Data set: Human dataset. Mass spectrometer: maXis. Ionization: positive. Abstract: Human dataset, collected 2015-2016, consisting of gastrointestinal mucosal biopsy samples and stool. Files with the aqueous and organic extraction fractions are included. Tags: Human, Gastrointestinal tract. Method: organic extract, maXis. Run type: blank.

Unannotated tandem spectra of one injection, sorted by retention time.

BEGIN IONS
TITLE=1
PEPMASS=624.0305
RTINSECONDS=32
287.9465 1
289.9424 1
331.9519 2
393.9695 4
413.9764 2
415.9708 2
455.9859 2
475.9926 3
477.9878 5
540.0047 12
541.0063 2
558.0167 4
622.0289 100
624.0328 2
END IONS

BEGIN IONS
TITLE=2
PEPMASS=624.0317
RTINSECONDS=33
289.9438 1
331.9526 2
351.9593 2
393.9691 3
413.9767 2
415.9713 2
455.9844 2
475.9935 3
477.9879 5
540.0044 12
541.0084 2
558.0146 4
622.0287 100
624.0333 2
END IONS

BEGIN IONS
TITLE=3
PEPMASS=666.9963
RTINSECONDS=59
220.9031 7
292.9176 5
316.1086 5
333.9535 6
353.9580 5
393.9590 6
475.9861 7
477.9911 9
478.9731 6
540.0013 11
558.0137 13
621.8818 6
622.0271 100
623.0244 26
END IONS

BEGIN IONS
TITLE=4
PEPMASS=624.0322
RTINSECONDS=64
289.9429 1
331.9525 2
351.9590 1
393.9691 4
413.9756 2
415.9708 2
455.9854 3
475.9912 3
477.9880 5
540.0043 12
541.0065 2
558.0145 5
622.0289 100
624.0322 2
END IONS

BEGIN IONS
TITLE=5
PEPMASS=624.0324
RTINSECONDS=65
289.9404 1
331.9527 2
351.9586 1
393.9691 3
413.9752 2
415.9716 2
455.9868 3
475.9907 3
477.9875 5
540.0044 13
541.0082 1
558.0145 4
622.0286 100
624.0314 2
END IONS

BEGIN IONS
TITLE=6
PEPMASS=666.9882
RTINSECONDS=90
158.9668 13
242.1605 10
265.8604 9
290.9241 9
327.9004 9
427.8958 9
477.9904 11
485.8318 9
539.9976 22
602.0090 12
621.5547 9
622.0258 100
623.0367 11
641.0170 10
END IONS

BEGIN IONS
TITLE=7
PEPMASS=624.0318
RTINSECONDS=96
289.9431 2
331.9533 2
351.9599 1
393.9699 3
413.9767 2
415.9726 2
455.9854 3
475.9925 3
477.9874 4
540.0052 12
541.0071 2
558.0143 5
622.0288 100
624.0296 2
END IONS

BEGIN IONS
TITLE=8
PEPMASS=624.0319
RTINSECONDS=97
274.9311 1
331.9536 2
351.9603 2
393.9699 4
413.9755 2
415.9718 2
455.9867 3
475.9928 3
477.9882 5
540.0050 12
541.0071 2
558.0156 5
622.0289 100
624.0314 2
END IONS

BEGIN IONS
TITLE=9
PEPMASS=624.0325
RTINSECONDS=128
289.9424 1
331.9518 2
351.9612 1
393.9691 3
413.9745 3
415.9713 3
455.9864 3
475.9927 4
477.9874 6
540.0052 13
541.0071 2
558.0156 5
622.0287 100
624.0318 3
END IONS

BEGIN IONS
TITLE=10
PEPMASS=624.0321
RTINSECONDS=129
269.9359 1
331.9529 2
351.9584 1
393.9696 5
413.9755 2
415.9716 2
455.9870 3
475.9924 3
477.9883 7
540.0046 14
541.0081 2
558.0157 5
622.0287 100
624.0303 3
END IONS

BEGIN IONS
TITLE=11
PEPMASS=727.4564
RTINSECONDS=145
112.0900 4
129.1014 4
241.1501 4
244.0759 3
312.1453 4
362.9752 3
375.2103 3
595.7322 3
603.6178 3
615.0454 4
625.6103 4
641.3544 5
663.6492 4
727.4592 100
END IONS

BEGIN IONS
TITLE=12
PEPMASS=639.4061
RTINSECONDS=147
140.9619 3
158.9619 3
177.1160 3
186.0483 3
224.8769 3
225.9394 3
231.0956 3
325.2174 3
371.1594 5
391.3046 3
422.0161 3
525.2486 3
554.8278 3
639.4063 100
END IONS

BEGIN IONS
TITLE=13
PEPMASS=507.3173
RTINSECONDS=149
119.0794 6
141.0536 6
155.0312 8
177.1602 5
184.0707 5
212.8958 6
272.9120 6
295.0833 7
338.9935 6
382.7956 7
401.1233 6
422.2260 6
505.3586 5
507.3156 100
END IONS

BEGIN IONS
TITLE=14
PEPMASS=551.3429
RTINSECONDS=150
149.0269 8
186.0935 9
200.0979 9
215.0358 8
221.0823 8
257.0620 9
277.2113 19
301.1384 27
308.8960 10
323.2568 9
345.2231 9
452.3049 9
486.7740 8
551.3437 100
END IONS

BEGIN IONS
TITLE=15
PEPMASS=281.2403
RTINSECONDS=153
107.0830 10
109.1004 12
121.0291 7
122.0296 7
125.0942 8
135.1276 8
149.0197 100
150.0254 27
151.0259 7
182.9983 7
189.8700 7
207.8773 14
235.8740 8
279.1094 7
END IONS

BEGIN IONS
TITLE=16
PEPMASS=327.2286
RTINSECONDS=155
109.1008 19
115.9669 11
186.2196 15
192.8764 15
212.9143 12
217.8810 19
220.8638 13
230.9111 14
233.8979 21
235.8962 16
241.8698 14
253.1079 13
297.1651 12
327.2298 100
END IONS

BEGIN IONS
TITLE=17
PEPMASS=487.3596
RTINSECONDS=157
175.0006 5
277.2061 6
283.1250 6
293.1560 5
299.0012 5
320.9655 5
325.2208 5
329.0894 5
353.2629 5
364.1388 6
366.7455 5
385.6783 5
420.7102 5
487.3576 100
END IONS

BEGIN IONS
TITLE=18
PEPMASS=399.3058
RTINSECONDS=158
115.9629 30
116.9709 17
117.9603 38
159.9717 20
160.9882 23
161.1396 12
172.1305 19
185.0121 18
201.0195 12
229.9216 15
269.9926 12
296.9836 14
375.9544 15
399.3086 100
END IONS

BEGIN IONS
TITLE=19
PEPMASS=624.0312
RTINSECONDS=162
289.9432 2
351.9579 2
393.9698 4
413.9759 2
415.9702 2
455.9866 4
457.9823 2
475.9932 4
477.9883 6
540.0049 13
541.0080 2
558.0168 4
622.0286 100
624.0298 3
END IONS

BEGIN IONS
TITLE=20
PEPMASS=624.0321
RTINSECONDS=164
289.9418 2
331.9528 2
351.9584 2
393.9688 3
413.9749 2
415.9722 2
455.9845 3
475.9918 3
477.9885 7
540.0047 14
541.0078 2
558.0155 4
622.0285 100
624.0320 4
END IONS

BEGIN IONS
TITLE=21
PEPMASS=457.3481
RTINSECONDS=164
104.9879 11
115.9658 12
147.0827 18
185.0085 14
214.0907 12
232.9668 11
238.8745 11
289.9724 12
336.1821 11
337.7751 14
359.1341 12
361.2732 11
375.7150 12
457.3489 100
END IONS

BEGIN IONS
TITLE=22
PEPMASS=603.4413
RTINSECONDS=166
127.9949 4
185.0813 4
267.2722 4
278.0639 3
278.1667 4
294.9386 4
303.9920 4
342.2135 3
350.7121 3
503.6670 3
508.1334 3
508.3037 4
529.3792 4
603.4415 100
END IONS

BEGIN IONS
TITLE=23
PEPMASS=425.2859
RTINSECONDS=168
70.9736 9
116.0706 7
138.9793 7
154.9969 6
174.9934 13
184.8976 7
185.0098 15
189.0124 7
197.0373 8
215.0368 9
231.8938 6
341.1919 7
351.2034 8
425.2848 100
END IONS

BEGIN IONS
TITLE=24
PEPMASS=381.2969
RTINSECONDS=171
100.0751 61
135.1143 56
149.1331 48
167.0441 53
170.1919 45
189.0753 42
211.0968 43
214.2522 60
215.2536 100
296.3228 57
303.3074 45
321.3131 70
333.2820 49
338.3416 63
END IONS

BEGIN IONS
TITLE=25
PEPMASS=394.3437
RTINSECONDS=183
133.9754 4
134.0970 17
135.0975 5
139.0041 4
153.0228 5
170.9958 6
173.0092 6
201.0435 7
322.2537 5
324.2701 4
334.0520 4
346.1042 4
392.1806 4
394.3445 100
END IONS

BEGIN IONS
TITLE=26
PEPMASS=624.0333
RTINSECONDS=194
287.9473 2
331.9530 2
393.9700 7
395.9656 2
415.9719 3
455.9856 4
457.9841 2
475.9945 5
477.9892 6
540.0048 14
541.0082 2
558.0178 6
622.0292 100
624.0349 3
END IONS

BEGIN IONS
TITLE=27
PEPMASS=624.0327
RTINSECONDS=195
289.9433 2
331.9539 2
351.9596 2
393.9697 4
415.9717 2
455.9857 3
475.9924 4
477.9892 5
478.9892 2
540.0046 15
541.0067 2
558.0159 5
622.0289 100
624.0338 3
END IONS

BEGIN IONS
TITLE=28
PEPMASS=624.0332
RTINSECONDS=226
289.9424 2
331.9531 3
351.9589 2
393.9676 4
413.9742 2
415.9724 3
455.9844 3
475.9933 5
477.9893 5
540.0047 17
541.0038 3
558.0148 7
622.0285 100
624.0334 3
END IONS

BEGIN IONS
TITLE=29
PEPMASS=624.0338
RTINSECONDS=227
289.9409 2
331.9536 2
351.9595 2
393.9691 5
413.9769 3
415.9711 2
455.9866 4
475.9923 3
477.9890 6
540.0040 14
541.0083 2
558.0164 4
622.0289 100
624.0327 3
END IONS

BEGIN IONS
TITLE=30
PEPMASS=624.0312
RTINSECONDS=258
289.9418 1
331.9533 2
351.9577 2
393.9693 4
413.9750 2
415.9710 2
455.9856 2
475.9913 4
477.9876 5
540.0048 12
541.0061 2
558.0146 5
622.0284 100
624.0308 2
END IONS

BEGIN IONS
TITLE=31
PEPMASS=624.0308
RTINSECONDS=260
331.9521 2
351.9590 1
393.9677 3
413.9758 2
415.9706 1
455.9853 3
475.9920 3
477.9875 5
540.0042 13
541.0059 2
558.0144 4
622.0286 100
624.0307 2
END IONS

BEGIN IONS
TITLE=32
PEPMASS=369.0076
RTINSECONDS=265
120.9760 95
127.9924 57
132.8432 62
147.1138 70
224.9033 70
243.9422 62
246.9316 63
247.9300 59
269.9360 100
270.9761 62
287.9472 69
308.9923 64
328.0007 66
363.2587 65
END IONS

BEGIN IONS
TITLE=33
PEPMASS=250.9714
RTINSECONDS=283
97.9888 9
113.9657 12
114.9638 9
115.9598 100
116.9740 17
117.9576 11
118.9405 9
120.0966 9
133.9694 37
166.8975 9
170.9504 10
186.9410 9
208.9377 10
213.1374 9
END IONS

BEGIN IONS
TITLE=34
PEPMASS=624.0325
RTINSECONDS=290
331.9520 1
351.9596 1
393.9700 3
413.9754 2
415.9706 2
455.9843 3
475.9910 3
477.9879 5
540.0043 12
541.0058 2
558.0149 4
622.0285 100
624.0311 2
END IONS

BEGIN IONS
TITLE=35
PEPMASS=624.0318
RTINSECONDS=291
269.9357 1
331.9529 2
351.9585 1
393.9693 3
413.9759 2
415.9715 2
455.9868 3
475.9922 4
477.9882 5
540.0054 14
541.0062 2
558.0148 4
622.0288 100
624.0329 3
END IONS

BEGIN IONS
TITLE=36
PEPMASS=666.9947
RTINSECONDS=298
230.2679 5
287.9491 6
419.8863 5
423.7320 5
434.0024 5
457.9740 7
476.0025 9
477.9950 6
540.0067 17
558.0164 6
602.0200 15
622.0260 100
623.0277 30
624.0278 9
END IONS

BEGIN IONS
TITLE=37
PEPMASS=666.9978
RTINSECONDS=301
132.0883 5
207.9458 6
247.7788 5
356.4113 5
393.9702 6
415.9665 8
435.0299 6
477.9955 9
539.9995 14
551.8808 5
558.0103 10
602.0164 9
622.0257 100
623.0318 30
END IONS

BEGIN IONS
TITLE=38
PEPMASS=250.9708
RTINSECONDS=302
99.9854 16
115.9595 100
116.0019 14
116.9640 15
133.9706 40
147.1186 10
172.8664 12
179.9041 10
184.9324 15
185.9313 15
205.0153 10
227.0367 10
230.8987 10
245.9735 11
END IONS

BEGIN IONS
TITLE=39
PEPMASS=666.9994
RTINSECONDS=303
164.9949 4
248.9754 4
353.9538 5
477.9884 5
500.0013 4
539.9993 14
541.0262 4
558.0181 6
595.1054 4
602.0214 8
622.0273 100
622.4511 5
623.0289 12
624.0382 6
END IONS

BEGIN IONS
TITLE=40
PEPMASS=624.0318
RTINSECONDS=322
289.9420 1
331.9525 2
351.9605 1
393.9694 3
413.9752 2
415.9713 2
455.9854 3
475.9924 3
477.9886 6
540.0043 12
541.0051 2
558.0144 4
622.0284 100
624.0300 2
END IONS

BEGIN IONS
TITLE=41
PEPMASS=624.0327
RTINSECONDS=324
289.9419 2
331.9525 2
351.9584 1
393.9691 4
413.9753 2
415.9707 2
455.9866 3
475.9917 3
477.9875 6
540.0043 13
541.0080 2
558.0153 4
622.0287 100
624.0333 2
END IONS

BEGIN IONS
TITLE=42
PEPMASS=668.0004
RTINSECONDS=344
331.9584 11
344.8474 10
351.9571 10
393.9785 10
428.3686 11
558.0184 20
582.0279 10
591.3588 12
622.0259 100
622.0997 10
622.9576 10
623.0305 12
623.1363 10
625.0531 15
END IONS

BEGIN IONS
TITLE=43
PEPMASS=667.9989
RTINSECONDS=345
120.0792 11
150.9405 10
167.9495 10
184.0740 13
273.1402 10
289.9465 14
340.2010 10
430.8735 10
432.1288 10
457.9870 12
558.0068 13
622.0247 100
623.0327 20
659.7778 10
END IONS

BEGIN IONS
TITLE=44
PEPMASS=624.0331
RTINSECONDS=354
289.9431 1
331.9527 3
351.9602 2
393.9699 4
413.9763 2
415.9708 2
455.9866 4
475.9915 3
477.9878 5
540.0040 13
541.0063 1
558.0158 5
622.0285 100
624.0336 3
END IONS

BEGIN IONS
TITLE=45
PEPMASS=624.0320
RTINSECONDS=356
289.9437 2
331.9529 2
353.9547 1
393.9685 4
413.9749 2
415.9720 2
455.9843 4
475.9924 3
477.9880 5
540.0051 12
541.0059 2
558.0146 5
622.0288 100
624.0311 2
END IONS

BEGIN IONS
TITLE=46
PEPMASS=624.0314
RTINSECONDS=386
289.9425 2
331.9521 2
393.9692 5
413.9751 3
415.9719 2
455.9850 3
457.9844 2
475.9936 3
477.9879 6
540.0048 14
541.0056 2
558.0162 5
622.0287 100
624.0338 2
END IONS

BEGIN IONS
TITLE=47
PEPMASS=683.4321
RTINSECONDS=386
133.0864 9
135.1210 8
141.0751 8
185.0095 8
226.0617 10
316.2854 11
335.2152 8
341.0011 9
391.7488 8
393.7578 10
436.0552 9
443.1611 7
622.0145 8
683.4307 100
END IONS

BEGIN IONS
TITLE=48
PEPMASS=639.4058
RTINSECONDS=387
147.1646 9
177.1053 6
270.9503 6
284.1794 6
290.9106 6
381.0623 6
405.7679 5
406.9981 6
446.1077 6
462.7172 7
529.2008 6
553.3044 11
558.9554 6
639.4060 100
END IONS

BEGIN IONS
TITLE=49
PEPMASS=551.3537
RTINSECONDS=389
106.0742 8
193.9995 8
243.1173 9
244.0604 8
304.1757 8
366.1823 8
399.2517 8
452.1021 8
464.7248 9
465.2531 8
473.5724 8
493.0351 11
526.6205 8
551.3531 100
END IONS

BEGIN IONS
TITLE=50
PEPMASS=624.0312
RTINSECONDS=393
331.9528 2
353.9552 2
373.9609 1
393.9696 3
413.9769 2
415.9711 2
455.9862 3
475.9916 4
477.9883 6
540.0049 17
541.0089 2
558.0146 6
622.0290 100
624.0355 3
END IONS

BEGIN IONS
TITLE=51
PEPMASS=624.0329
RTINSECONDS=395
287.9464 1
331.9545 2
351.9577 1
393.9711 4
413.9756 3
415.9724 2
455.9868 3
475.9923 5
477.9899 6
540.0064 14
541.0093 2
558.0148 5
622.0296 100
624.0334 4
END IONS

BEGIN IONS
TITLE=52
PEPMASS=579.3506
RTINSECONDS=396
126.0374 7
132.1004 8
148.0950 7
175.7936 8
249.2183 8
264.8479 7
276.1160 8
301.1423 12
332.2424 7
335.1801 8
345.2440 7
355.2077 7
493.2372 8
579.3489 100
END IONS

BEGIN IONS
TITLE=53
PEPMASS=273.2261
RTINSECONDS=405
97.0684 29
111.0858 28
119.0891 21
133.1048 31
135.0822 31
137.0973 24
145.1052 47
163.1134 24
188.1195 27
189.1312 31
189.1664 25
201.1650 40
258.2023 45
273.2255 100
END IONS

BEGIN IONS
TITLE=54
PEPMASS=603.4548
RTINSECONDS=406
163.1217 10
179.1167 9
181.0667 7
272.8827 9
302.1565 8
315.1856 8
362.7697 8
398.0128 7
451.4934 7
469.1187 8
562.4063 7
582.4467 7
601.2479 8
603.4547 100
END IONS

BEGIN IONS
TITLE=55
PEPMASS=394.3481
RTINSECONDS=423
128.9828 5
134.0981 19
143.0014 5
145.0144 4
158.9938 4
172.9910 5
179.0485 4
189.0070 7
191.0005 4
235.8996 4
322.2525 15
323.2612 10
331.1804 5
394.3507 100
END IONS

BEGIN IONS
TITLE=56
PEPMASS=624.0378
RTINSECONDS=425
267.9459 1
290.9290 1
331.9560 2
393.9726 4
413.9778 2
415.9748 4
455.9906 3
475.9963 4
477.9913 6
540.0089 14
541.0123 2
558.0204 4
622.0334 100
624.0353 2
END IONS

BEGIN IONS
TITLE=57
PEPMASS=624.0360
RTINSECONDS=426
331.9533 2
351.9614 2
393.9728 4
413.9767 3
415.9733 3
455.9891 4
457.9842 2
475.9956 3
477.9922 6
540.0081 13
541.0097 2
558.0179 6
622.0313 100
624.0335 3
END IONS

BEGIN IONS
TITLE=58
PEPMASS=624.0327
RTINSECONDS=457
287.9473 2
331.9548 3
393.9703 4
413.9760 3
415.9716 3
455.9866 3
457.9814 2
475.9928 4
477.9877 5
540.0058 15
541.0061 2
558.0148 5
622.0286 100
624.0321 3
END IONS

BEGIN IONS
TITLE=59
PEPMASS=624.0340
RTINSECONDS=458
289.9439 2
331.9521 2
351.9598 2
393.9695 3
413.9766 3
415.9728 3
455.9847 4
475.9932 4
477.9884 7
540.0049 13
541.0087 3
558.0151 6
622.0291 100
624.0307 3
END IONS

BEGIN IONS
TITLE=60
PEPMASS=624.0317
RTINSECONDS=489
331.9525 2
351.9581 1
393.9690 3
413.9748 2
415.9721 3
455.9859 2
475.9926 3
477.9882 5
540.0040 12
541.0057 1
558.0151 4
622.0283 100
624.0325 2
END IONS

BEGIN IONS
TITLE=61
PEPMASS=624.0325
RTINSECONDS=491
289.9427 1
331.9518 2
351.9588 1
393.9693 3
413.9757 2
415.9722 2
455.9865 3
475.9908 4
477.9876 5
540.0044 13
541.0066 2
558.0135 4
622.0284 100
624.0317 3
END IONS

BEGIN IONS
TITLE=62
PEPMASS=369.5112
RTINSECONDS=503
100.9697 92
232.8873 75
243.9435 68
247.9329 93
249.1196 67
280.8090 94
288.9840 67
313.9416 100
327.9973 66
329.9474 95
331.9505 77
333.9433 65
353.9514 79
355.9449 87
END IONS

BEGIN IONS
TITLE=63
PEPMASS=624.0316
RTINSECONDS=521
289.9430 1
331.9534 2
351.9586 1
393.9689 3
413.9765 2
415.9701 2
455.9856 3
475.9922 3
477.9868 5
540.0051 13
541.0068 1
558.0150 5
622.0285 100
624.0309 2
END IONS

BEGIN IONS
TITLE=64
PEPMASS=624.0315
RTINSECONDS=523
289.9424 1
331.9517 2
393.9692 3
413.9758 2
415.9706 2
455.9854 2
475.9908 3
477.9879 5
540.0042 12
541.0057 2
558.0143 4
622.0287 100
624.0312 3
END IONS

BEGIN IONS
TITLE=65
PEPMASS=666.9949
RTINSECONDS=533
132.9257 5
173.9947 6
193.9161 6
314.0758 8
397.1053 6
413.9755 7
477.9837 11
512.6998 5
540.0117 7
558.0157 10
621.1575 5
622.0256 100
623.0287 24
637.9801 5
END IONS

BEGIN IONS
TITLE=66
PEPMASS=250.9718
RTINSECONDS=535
57.8894 12
99.9914 9
100.9917 9
113.9637 15
114.9644 9
115.9593 100
118.9231 9
133.9705 32
149.9043 10
167.8592 9
168.9788 10
187.8552 10
189.9781 10
206.9867 9
END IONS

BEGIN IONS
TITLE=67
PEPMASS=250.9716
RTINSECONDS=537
111.9678 9
115.9163 9
115.9594 100
123.9500 9
125.9586 9
132.9051 10
133.9689 38
168.9247 9
180.8545 9
182.9133 9
188.8782 15
194.0490 11
213.8954 9
241.8694 10
END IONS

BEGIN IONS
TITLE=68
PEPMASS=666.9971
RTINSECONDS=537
214.8587 6
421.9253 7
475.9815 14
477.9927 10
482.7471 5
494.7084 7
540.0020 11
541.0078 8
558.0104 7
559.0278 5
602.0240 10
622.0248 100
623.0326 17
624.0289 7
END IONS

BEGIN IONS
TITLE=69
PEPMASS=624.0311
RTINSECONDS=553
289.9416 1
331.9529 2
351.9584 1
393.9694 3
413.9758 2
415.9705 2
455.9849 3
475.9923 3
477.9874 5
540.0045 12
541.0081 2
558.0135 5
622.0282 100
624.0309 2
END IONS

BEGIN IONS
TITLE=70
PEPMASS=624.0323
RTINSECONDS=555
289.9412 1
331.9534 2
351.9591 1
393.9695 3
413.9754 3
415.9714 2
455.9855 3
475.9902 3
477.9871 5
540.0040 14
541.0064 2
558.0150 4
622.0283 100
624.0317 2
END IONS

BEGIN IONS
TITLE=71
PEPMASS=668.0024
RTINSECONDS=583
190.9988 11
205.1037 10
240.0769 11
292.9447 11
365.9728 10
371.0402 12
416.0220 11
451.4172 10
558.0172 22
602.0237 11
620.9598 13
622.0242 100
622.0869 17
623.0339 13
END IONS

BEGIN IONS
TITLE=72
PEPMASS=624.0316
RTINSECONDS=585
269.9361 1
331.9536 2
351.9595 1
393.9695 4
413.9750 3
415.9712 2
455.9853 3
475.9925 3
477.9880 6
540.0056 15
541.0085 2
558.0149 6
622.0287 100
624.0320 3
END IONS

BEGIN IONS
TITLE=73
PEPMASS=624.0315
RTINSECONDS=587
289.9413 2
331.9546 2
351.9585 1
393.9684 4
413.9765 3
415.9724 3
455.9864 4
475.9922 4
477.9883 6
540.0048 14
541.0077 2
558.0151 5
622.0286 100
624.0326 2
END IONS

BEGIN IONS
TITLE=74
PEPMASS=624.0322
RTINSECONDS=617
289.9403 2
331.9534 2
351.9597 2
393.9704 4
413.9778 2
415.9711 2
455.9868 3
475.9933 5
477.9886 6
540.0043 14
541.0083 2
558.0148 5
622.0288 100
624.0352 3
END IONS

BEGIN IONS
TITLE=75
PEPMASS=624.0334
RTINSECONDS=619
331.9536 3
351.9594 2
393.9687 4
413.9749 2
415.9718 2
455.9865 4
457.9820 1
475.9921 3
477.9879 7
540.0048 16
541.0064 2
558.0149 5
622.0287 100
624.0325 3
END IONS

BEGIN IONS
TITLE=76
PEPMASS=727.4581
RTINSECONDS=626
205.8675 7
209.0857 6
214.9669 8
249.2143 7
301.1394 7
306.9275 6
395.2226 7
438.8657 6
441.0087 6
446.6999 6
462.9225 7
464.9819 8
655.5627 7
727.4575 100
END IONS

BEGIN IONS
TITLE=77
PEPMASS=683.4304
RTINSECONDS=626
194.9447 16
199.0935 10
328.8622 11
341.1663 15
381.3146 9
391.1942 11
405.8120 11
477.3084 9
488.8465 12
585.1880 12
607.9769 10
608.1043 11
636.9321 9
683.4371 100
END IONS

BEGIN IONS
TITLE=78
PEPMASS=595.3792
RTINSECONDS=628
183.9500 5
184.1091 5
214.1225 9
252.8801 5
269.1275 5
271.1585 5
315.0000 6
324.7834 7
339.0766 5
477.3213 5
499.6909 5
523.2864 5
593.6765 5
595.3794 100
END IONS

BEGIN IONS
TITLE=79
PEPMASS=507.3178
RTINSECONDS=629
127.0363 8
171.0572 13
202.9395 8
228.9749 8
243.1191 9
268.9370 8
273.1519 9
287.1509 9
287.1947 10
304.7702 11
358.1224 9
360.8094 9
505.3331 9
507.3188 100
END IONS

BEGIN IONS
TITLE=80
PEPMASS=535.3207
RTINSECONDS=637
133.9496 6
135.0792 5
155.0336 4
184.0681 6
214.0840 5
239.1808 5
292.9779 5
296.9619 5
314.9918 5
327.9965 5
409.1751 8
526.9653 4
532.3848 11
535.3190 100
END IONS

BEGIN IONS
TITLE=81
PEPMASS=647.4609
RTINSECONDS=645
158.9651 17
258.9191 9
259.0630 8
308.7833 9
339.1574 8
352.8521 8
373.2299 17
400.7423 9
400.9174 8
525.1426 8
589.4500 8
600.5972 9
610.0750 8
647.4628 100
END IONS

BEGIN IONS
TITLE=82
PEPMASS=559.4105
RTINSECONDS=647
149.0546 9
219.1730 9
234.1578 10
255.0725 10
276.1646 9
284.8098 18
298.9908 9
308.9854 9
347.0955 12
371.1127 13
407.1136 10
451.8048 10
499.3876 9
559.4061 100
END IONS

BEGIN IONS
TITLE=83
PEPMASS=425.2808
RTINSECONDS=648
112.0886 53
132.9976 58
150.9827 53
153.9846 72
174.9827 85
183.0579 56
189.0136 100
195.1144 55
203.1021 55
299.8057 53
302.7798 60
325.1056 55
395.2532 58
423.2641 69
END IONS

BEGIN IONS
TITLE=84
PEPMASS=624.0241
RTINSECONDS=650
289.9389 2
331.9484 2
351.9543 1
393.9643 3
413.9705 2
415.9659 3
455.9806 3
475.9850 3
477.9816 5
539.9983 11
540.9991 1
558.0079 3
622.0204 100
624.0259 3
END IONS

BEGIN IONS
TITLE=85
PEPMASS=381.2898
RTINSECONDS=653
119.9706 50
125.1260 56
138.9911 61
139.0732 58
151.1409 61
192.9898 58
193.1583 49
213.2299 50
214.2462 100
215.2520 55
217.1459 70
219.2305 51
244.8799 59
361.2443 51
END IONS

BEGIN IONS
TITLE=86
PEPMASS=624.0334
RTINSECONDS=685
331.9534 2
351.9609 2
353.9536 1
393.9706 4
413.9756 3
415.9722 2
455.9859 4
475.9929 3
477.9871 6
540.0042 13
541.0069 2
558.0142 6
622.0283 100
624.0322 3
END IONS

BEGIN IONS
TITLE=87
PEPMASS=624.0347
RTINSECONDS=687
289.9450 1
331.9533 2
351.9584 2
393.9707 4
413.9764 3
415.9705 2
455.9877 3
475.9923 3
477.9881 6
540.0060 15
541.0084 2
558.0155 4
622.0292 100
624.0332 3
END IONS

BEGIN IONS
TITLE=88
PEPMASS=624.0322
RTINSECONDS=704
289.9416 2
331.9539 2
353.9540 1
393.9706 4
413.9773 3
415.9713 2
455.9854 4
457.9817 2
475.9942 4
477.9878 6
540.0048 13
558.0169 6
622.0287 100
624.0330 3
END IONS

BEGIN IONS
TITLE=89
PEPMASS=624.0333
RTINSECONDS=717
289.9422 1
331.9537 2
351.9598 2
393.9705 3
413.9756 2
415.9704 2
455.9858 3
475.9926 4
477.9880 7
540.0040 14
541.0064 2
558.0143 4
622.0287 100
624.0302 2
END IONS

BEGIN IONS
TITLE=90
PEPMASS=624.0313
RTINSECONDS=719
289.9434 1
331.9530 2
351.9572 1
393.9689 3
413.9756 2
415.9724 2
455.9843 3
475.9922 3
477.9879 5
540.0038 11
541.0062 2
558.0146 4
622.0292 100
624.0342 3
END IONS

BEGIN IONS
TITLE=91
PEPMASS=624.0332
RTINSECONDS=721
289.9420 1
331.9530 2
351.9606 1
393.9691 3
413.9746 3
415.9713 2
455.9861 2
475.9923 3
477.9873 6
540.0044 13
541.0059 2
558.0143 4
622.0284 100
624.0308 2
END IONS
